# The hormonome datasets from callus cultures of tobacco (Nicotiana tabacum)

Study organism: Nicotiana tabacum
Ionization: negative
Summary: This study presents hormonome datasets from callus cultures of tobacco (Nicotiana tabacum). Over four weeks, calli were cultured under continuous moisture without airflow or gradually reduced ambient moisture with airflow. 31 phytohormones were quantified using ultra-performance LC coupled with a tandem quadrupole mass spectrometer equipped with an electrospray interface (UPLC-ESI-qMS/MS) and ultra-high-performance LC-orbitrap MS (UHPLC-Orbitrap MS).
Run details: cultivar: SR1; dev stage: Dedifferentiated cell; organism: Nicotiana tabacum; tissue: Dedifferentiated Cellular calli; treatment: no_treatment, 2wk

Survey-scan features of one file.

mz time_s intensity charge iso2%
333.023 1040 2.2e3 - -
331.148 1041 7.2e3 - -
331.260 1042 4.1e3 - -
333.156 1043 5.9e3 - -
333.192 1044 3.8e4 - -
331.104 1045 3.1e3 - -
331.203 1045 4.7e3 - -
333.031 1048 8.4e3 - -
333.245 1050 1.5e4 - -
331.240 1050 1.9e6 - -
331.167 1053 4.2e3 - -
331.104 1053 4.0e3 - -
333.147 1055 1.9e3 - -
331.192 1056 4.0e3 - -
331.131 1060 1.9e3 - -
333.110 1061 4.1e3 - -
333.245 1062 6.1e3 - -
331.240 1062 6.5e5 - -
333.192 1063 2.8e4 - -
333.229 1066 1.9e3 - -
333.147 1068 2.7e3 - -
333.031 1071 1.6e3 - -
331.177 1074 8.2e4 - -
333.207 1076 2.0e3 - -
331.203 1076 1.6e4 - -
330.982 1077 9.1e2 - -
331.133 1078 3.0e3 - -
331.070 1079 2.7e3 - -
333.168 1081 2.6e6 - -
331.249 1082 2.5e4 - -
331.156 1083 1.4e4 - -
331.167 1085 4.5e3 - -
333.120 1085 2.1e3 - -
331.140 1086 6.2e3 - -
331.192 1088 1.5e3 - -
331.015 1089 1.6e3 - -
331.147 1089 1.4e3 - -
333.022 1090 1.7e3 - -
333.285 1090 2.0e3 - -
331.015 1091 1.5e3 - -
331.250 1092 2.6e4 - -
333.112 1094 1.3e3 - -
333.050 1095 1.7e3 - -
331.131 1095 1.5e3 - -
333.208 1095 2.0e3 - -
333.157 1097 5.3e3 - -
333.182 1097 2.5e3 - -
331.177 1097 8.1e4 - -
331.153 1098 4.9e4 - -
331.000 1101 1.4e4 - -
331.131 1102 2.3e3 - -
331.203 1103 3.9e3 - -
333.120 1105 2.3e3 - -
331.167 1106 1.7e3 - -
333.229 1107 4.4e3 - -
333.192 1108 2.5e4 - -
328.140 1112 1.9e3 - -
322.152 1114 3.8e3 - -
322.143 1114 3.0e3 - -
328.222 1115 4.0e5 - -
328.104 1120 1.0e3 - -
328.140 1121 1.9e3 - -
328.177 1122 5.4e3 - -
328.149 1122 2.6e3 - -
322.143 1122 2.7e3 - -
322.239 1126 3.3e3 - -
328.119 1128 3.5e3 - -
328.139 1130 5.0e3 - -
328.223 1132 6.7e5 - -
328.149 1134 2.0e3 - -
322.187 1138 4.9e3 - -
328.053 1140 1.3e3 - -
322.203 1142 4.5e3 - -
322.239 1143 3.3e3 - -
328.176 1144 2.4e3 - -
328.149 1145 3.2e3 - -
322.094 1153 1.8e3 - -
322.167 1153 7.0e3 - -
328.119 1156 2.1e3 - -
322.130 1157 1.3e3 - -
328.222 1158 2.7e5 - -
328.149 1160 2.0e3 - -
322.212 1164 1.6e3 - -
328.177 1166 3.5e3 - -
328.120 1166 1.8e3 - -
322.175 1169 7.7e3 - -
322.143 1169 4.0e3 - -
322.130 1170 2.0e3 - -
328.223 1174 6.3e6 - -
322.203 1174 4.7e5 - -
328.177 1181 2.7e3 - -
322.143 1181 2.5e3 - -
322.130 1181 1.4e3 - -
322.213 1184 1.8e3 - -
328.203 1186 3.3e3 - -
328.249 1190 2.1e3 - -
322.143 1191 3.0e3 - -
322.175 1192 8.3e3 - -
328.214 1195 1.7e3 - -
322.211 1198 4.7e3 - -
322.188 1200 7.2e3 - -
322.166 1201 2.7e3 - -
328.149 1204 5.0e3 - -
322.136 1205 2.8e4 - -
328.177 1206 1.4e3 - -
322.166 1206 2.7e3 - -
328.120 1208 1.9e3 - -
328.140 1211 6.2e3 - -
328.213 1213 2.3e3 - -
322.212 1216 1.3e3 - -
328.052 1218 1.2e3 - -
322.152 1223 1.1e3 - -
328.176 1223 2.2e3 - -
328.119 1229 1.5e3 - -
